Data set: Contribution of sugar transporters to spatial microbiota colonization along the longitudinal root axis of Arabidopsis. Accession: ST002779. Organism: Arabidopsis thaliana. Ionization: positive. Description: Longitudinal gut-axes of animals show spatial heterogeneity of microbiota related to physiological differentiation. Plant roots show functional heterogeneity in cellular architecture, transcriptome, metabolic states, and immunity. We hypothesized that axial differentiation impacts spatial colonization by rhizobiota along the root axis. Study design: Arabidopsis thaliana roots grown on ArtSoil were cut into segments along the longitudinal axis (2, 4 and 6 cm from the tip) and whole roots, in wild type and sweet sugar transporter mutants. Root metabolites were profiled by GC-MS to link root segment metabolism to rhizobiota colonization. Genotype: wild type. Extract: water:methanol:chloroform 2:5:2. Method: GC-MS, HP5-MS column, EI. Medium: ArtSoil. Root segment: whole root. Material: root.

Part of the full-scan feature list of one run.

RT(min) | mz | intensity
23.35 | 296.251 | 8.7e3
23.35 | 163.149 | 8.6e3
23.35 | 345.260 | 8.0e3
23.35 | 309.261 | 7.9e3
23.35 | 108.092 | 7.3e3
23.35 | 92.060 | 7.3e3
23.35 | 172.124 | 7.2e3
23.35 | 342.241 | 7.1e3
23.35 | 183.118 | 6.6e3
23.35 | 200.155 | 6.5e3
23.35 | 186.140 | 6.3e3
23.35 | 386.304 | 5.9e3
23.35 | 366.329 | 5.7e3
23.35 | 122.107 | 5.7e3
23.35 | 196.128 | 5.4e3
23.35 | 118.077 | 5.3e3
23.35 | 371.280 | 5.1e3
23.35 | 365.323 | 5.1e3
23.35 | 103.056 | 4.8e3
23.35 | 111.117 | 4.6e3
23.35 | 142.079 | 4.4e3
23.35 | 188.155 | 4.3e3
23.35 | 182.112 | 4.2e3
23.35 | 170.108 | 3.9e3
23.35 | 291.217 | 3.8e3
23.35 | 177.165 | 3.8e3
23.35 | 65.039 | 3.8e3
23.35 | 198.139 | 3.7e3
23.35 | 329.232 | 3.6e3
23.35 | 351.308 | 3.7e4
23.35 | 109.102 | 2.8e4
23.35 | 215.181 | 2.7e4
23.35 | 117.071 | 2.2e4
23.35 | 469.390 | 2.1e4
23.35 | 120.093 | 1.7e4
23.35 | 171.118 | 1.7e4
23.35 | 155.089 | 1.7e4
23.35 | 281.228 | 1.6e4
23.35 | 158.109 | 1.5e4
23.35 | 227.181 | 1.5e4
23.35 | 239.181 | 1.3e4
23.35 | 344.254 | 1.3e4
23.35 | 228.188 | 1.3e4
23.35 | 197.134 | 1.1e4
23.35 | 295.245 | 1.0e4
23.35 | 144.093 | 9.3e3
23.35 | 212.156 | 9.1e3
23.35 | 225.166 | 8.6e3
23.35 | 94.077 | 8.6e3
23.35 | 217.195 | 8.2e3
23.35 | 139.149 | 7.3e3
23.35 | 96.092 | 7.0e3
23.35 | 115.055 | 6.8e3
23.35 | 226.172 | 6.7e3
23.35 | 217.096 | 6.2e3
23.35 | 273.259 | 5.9e3
23.35 | 61.011 | 5.7e3
23.35 | 330.239 | 5.6e3
23.35 | 156.093 | 5.6e3
23.35 | 203.180 | 5.6e3
23.35 | 80.059 | 5.4e3
23.35 | 128.062 | 4.9e3
23.35 | 181.104 | 4.5e3
23.35 | 242.202 | 4.3e3
23.35 | 141.071 | 4.1e3
23.35 | 85.101 | 4.0e3
23.35 | 195.118 | 3.9e3
23.35 | 151.148 | 3.7e3
23.36 | 149.055 | 5.3e3
23.37 | 217.094 | 5.5e3
23.38 | 254.020 | 5.2e3
23.40 | 192.996 | 4.2e3
23.52 | 169.070 | 6.8e3
23.52 | 217.092 | 2.1e4
23.52 | 271.119 | 5.1e3
23.52 | 129.038 | 4.2e3
23.52 | 204.101 | 3.8e3
23.53 | 450.215 | 2.8e4
23.53 | 361.171 | 1.7e4
23.53 | 321.124 | 1.7e4
23.53 | 232.093 | 7.7e3
23.53 | 74.048 | 6.8e3
23.53 | 243.124 | 6.3e3
23.53 | 218.099 | 5.6e3
23.53 | 129.071 | 5.3e3
23.53 | 191.091 | 4.7e3
23.53 | 73.124 | 3.7e3
23.53 | 149.054 | 7.3e3
23.54 | 131.037 | 4.0e3
23.54 | 400.995 | 4.0e3
23.55 | 221.086 | 2.4e4
23.55 | 295.106 | 7.0e3
23.55 | 415.041 | 5.5e3
23.55 | 343.030 | 5.1e3
23.55 | 355.074 | 3.2e4
23.55 | 222.087 | 5.6e3
23.55 | 369.125 | 4.3e3
23.55 | 429.093 | 2.8e4
23.55 | 503.113 | 1.0e4
23.57 | 327.023 | 9.1e3
23.61 | 327.030 | 9.1e3
23.62 | 192.998 | 4.3e3
23.73 | 192.997 | 4.0e3
23.73 | 482.397 | 1.3e4
23.73 | 484.413 | 5.5e3
23.73 | 207.211 | 5.2e3
23.74 | 117.071 | 3.0e4
23.74 | 175.149 | 2.4e4
23.74 | 148.124 | 2.1e4
23.74 | 355.339 | 2.0e4
23.74 | 132.093 | 1.7e4
23.74 | 106.077 | 1.7e4
23.74 | 134.108 | 1.6e4
23.74 | 92.061 | 1.1e4
23.74 | 191.180 | 1.1e4
23.74 | 169.104 | 1.0e4
23.74 | 94.077 | 9.9e3
23.74 | 241.196 | 9.9e3
23.74 | 197.134 | 9.1e3
23.74 | 151.149 | 8.5e3
23.74 | 231.212 | 8.3e3
23.74 | 234.235 | 8.3e3
23.74 | 302.299 | 7.7e3
23.74 | 61.011 | 6.9e3
23.74 | 183.118 | 6.1e3
23.74 | 353.323 | 5.9e3
23.74 | 103.056 | 5.6e3
23.74 | 219.211 | 5.6e3
23.74 | 182.112 | 5.4e3
23.74 | 217.099 | 5.2e3
23.74 | 116.063 | 5.1e3
23.74 | 291.217 | 4.9e3
23.74 | 99.117 | 4.6e3
23.74 | 188.155 | 4.4e3
23.74 | 485.419 | 4.4e3
23.74 | 257.224 | 4.0e3
23.74 | 139.149 | 4.0e3
23.74 | 269.227 | 3.8e3
23.74 | 104.062 | 3.7e3
23.74 | 120.093 | 3.7e4
23.74 | 173.134 | 3.7e4
23.74 | 149.133 | 3.7e4
23.74 | 67.055 | 3.7e4
23.74 | 217.196 | 3.1e4
23.74 | 71.086 | 2.9e4
23.74 | 203.181 | 2.7e4
23.74 | 123.117 | 2.7e4
23.74 | 83.086 | 2.5e4
23.74 | 146.108 | 2.5e4
23.74 | 157.102 | 2.5e4
23.74 | 85.102 | 2.4e4
23.74 | 155.089 | 2.4e4
23.74 | 215.180 | 2.2e4
23.74 | 97.102 | 2.2e4
23.74 | 77.038 | 2.1e4
23.74 | 111.117 | 2.1e4
23.74 | 177.165 | 2.1e4
23.74 | 189.165 | 2.0e4
23.74 | 199.149 | 1.9e4
23.74 | 201.165 | 1.8e4
23.74 | 171.118 | 1.7e4
23.74 | 185.134 | 1.7e4
23.74 | 329.323 | 1.7e4
23.74 | 259.244 | 1.7e4
23.74 | 354.331 | 1.6e4
23.74 | 261.260 | 1.6e4
23.74 | 247.244 | 1.5e4
23.74 | 137.133 | 1.4e4
23.74 | 108.092 | 1.4e4
23.74 | 144.093 | 1.4e4
23.74 | 214.171 | 1.4e4
23.74 | 229.196 | 1.4e4
23.74 | 162.139 | 1.4e4
23.74 | 245.228 | 1.4e4
23.74 | 187.149 | 1.4e4
23.74 | 368.346 | 1.3e4
23.74 | 174.140 | 1.3e4
23.74 | 158.109 | 1.3e4
23.74 | 227.181 | 1.2e4
23.74 | 115.056 | 1.2e4
23.74 | 228.188 | 1.1e4
23.74 | 274.266 | 1.1e4
23.74 | 367.340 | 1.1e4
23.74 | 287.276 | 1.1e4
23.74 | 273.260 | 1.1e4
23.74 | 118.077 | 1.0e4
23.74 | 200.156 | 9.5e3
23.74 | 136.123 | 9.4e3
23.74 | 395.371 | 9.2e3
23.74 | 125.133 | 9.2e3
23.74 | 283.244 | 8.8e3
23.74 | 288.283 | 8.7e3
23.74 | 172.125 | 7.5e3
23.74 | 345.264 | 7.1e3
23.74 | 233.228 | 6.9e3
23.74 | 205.196 | 6.8e3
23.74 | 128.062 | 6.7e3
23.74 | 156.093 | 6.3e3
23.74 | 221.227 | 6.3e3
23.74 | 181.105 | 6.2e3
23.74 | 142.079 | 6.0e3
23.74 | 216.187 | 5.9e3
23.74 | 341.322 | 5.9e3
23.74 | 196.128 | 5.8e3
23.74 | 235.242 | 5.7e3
23.74 | 301.291 | 5.6e3
23.74 | 165.164 | 5.6e3
23.74 | 253.196 | 5.5e3
23.74 | 370.362 | 5.2e3
23.74 | 80.059 | 4.9e3
23.74 | 179.180 | 4.8e3
23.74 | 195.119 | 4.7e3
23.74 | 339.307 | 4.6e3
23.74 | 101.042 | 4.5e3
23.74 | 141.072 | 4.5e3
23.74 | 257.227 | 4.2e3
23.74 | 254.203 | 4.2e3
23.74 | 289.289 | 4.2e3
23.74 | 168.097 | 4.2e3
23.74 | 193.197 | 4.1e3
23.74 | 243.210 | 4.0e3
23.74 | 303.307 | 1.2e4
23.74 | 217.094 | 5.3e3
23.74 | 186.140 | 5.2e3
23.74 | 284.250 | 3.9e3
23.76 | 267.010 | 5.4e3
23.82 | 192.996 | 4.2e3
23.83 | 488.445 | 3.7e3
23.83 | 215.181 | 5.5e3
23.83 | 473.421 | 4.1e3
23.93 | 218.204 | 3.8e3
24.00 | 217.095 | 3.9e3
24.02 | 192.997 | 4.0e3
24.04 | 248.990 | 5.3e3
24.05 | 217.095 | 3.7e3
24.09 | 192.994 | 4.1e3
24.09 | 217.091 | 3.8e3
24.20 | 295.105 | 5.0e3
24.20 | 221.085 | 1.0e4
24.20 | 369.124 | 3.7e3
24.23 | 484.411 | 7.4e3
24.25 | 217.098 | 4.2e3
24.28 | 192.999 | 3.9e3
24.32 | 192.995 | 4.0e3
24.39 | 192.995 | 4.2e3
24.46 | 343.032 | 3.7e3
24.48 | 206.099 | 4.7e3
24.49 | 169.068 | 3.4e4
24.49 | 129.036 | 8.5e3
24.49 | 230.116 | 6.0e3
24.49 | 431.089 | 5.4e3
24.49 | 343.030 | 4.7e3
24.49 | 155.082 | 4.1e3
24.49 | 451.219 | 2.5e4
24.49 | 429.091 | 1.8e4
24.49 | 221.086 | 1.8e4
24.49 | 191.091 | 1.5e4
24.49 | 319.158 | 1.2e4
24.49 | 149.053 | 1.1e4
24.49 | 189.076 | 7.8e3
24.49 | 503.110 | 6.6e3
24.49 | 257.102 | 5.7e3
24.49 | 295.104 | 4.5e3
24.49 | 245.111 | 4.3e3
24.49 | 271.119 | 2.3e4
24.49 | 355.071 | 2.1e4
24.49 | 129.072 | 1.8e4
24.49 | 243.123 | 1.8e4
24.49 | 430.091 | 8.6e3
24.49 | 103.057 | 8.3e3
24.49 | 331.157 | 7.2e3
24.49 | 450.212 | 6.7e3
24.49 | 117.037 | 4.7e3
24.49 | 157.068 | 4.5e3
24.49 | 131.040 | 4.4e3
24.49 | 305.143 | 4.3e3
24.50 | 254.019 | 5.2e3
24.50 | 415.039 | 4.8e3
24.50 | 133.045 | 4.5e3
24.50 | 143.055 | 3.6e3
24.50 | 324.990 | 4.3e3
24.51 | 327.029 | 8.9e3
24.53 | 192.999 | 3.9e3
24.55 | 192.994 | 3.9e3
24.63 | 192.998 | 3.8e3
24.64 | 321.123 | 3.6e4
24.64 | 450.212 | 1.4e4
24.64 | 243.124 | 8.7e3
24.64 | 218.103 | 5.5e3
24.69 | 192.999 | 3.7e3
24.75 | 488.371 | 8.9e3
24.75 | 236.087 | 7.4e3
24.75 | 192.096 | 3.8e3
24.75 | 179.088 | 6.4e3
24.75 | 219.087 | 6.4e3
24.75 | 238.101 | 5.0e3
24.77 | 327.029 | 8.8e3
24.79 | 192.995 | 4.0e3
24.80 | 217.103 | 6.5e3
24.86 | 217.101 | 6.3e3
24.88 | 324.991 | 3.8e3
24.89 | 192.997 | 4.1e3
24.93 | 217.103 | 5.8e3
24.99 | 192.994 | 4.1e3
25.00 | 149.054 | 5.3e3
25.20 | 217.099 | 3.8e3
25.24 | 324.990 | 3.7e3
25.26 | 192.995 | 4.5e3
25.32 | 192.995 | 4.0e3
25.37 | 221.085 | 7.0e3
25.38 | 295.103 | 3.6e3
25.49 | 192.997 | 4.3e3
25.51 | 327.030 | 8.6e3
25.61 | 356.073 | 5.1e3
25.61 | 324.990 | 3.8e3
25.62 | 221.086 | 8.6e3
25.62 | 192.997 | 4.2e3
25.62 | 503.111 | 4.4e3
25.62 | 343.033 | 3.6e3
25.62 | 430.092 | 4.9e3
25.66 | 324.990 | 3.6e3
25.69 | 647.429 | 9.9e3
25.69 | 662.453 | 5.2e3
25.69 | 316.202 | 4.1e3
25.73 | 192.997 | 3.7e3
25.79 | 324.991 | 4.1e3
25.84 | 192.997 | 3.8e3
25.86 | 327.029 | 7.5e3
25.87 | 192.994 | 4.3e3
25.90 | 327.033 | 7.6e3
25.92 | 192.995 | 3.8e3
25.95 | 192.997 | 3.8e3
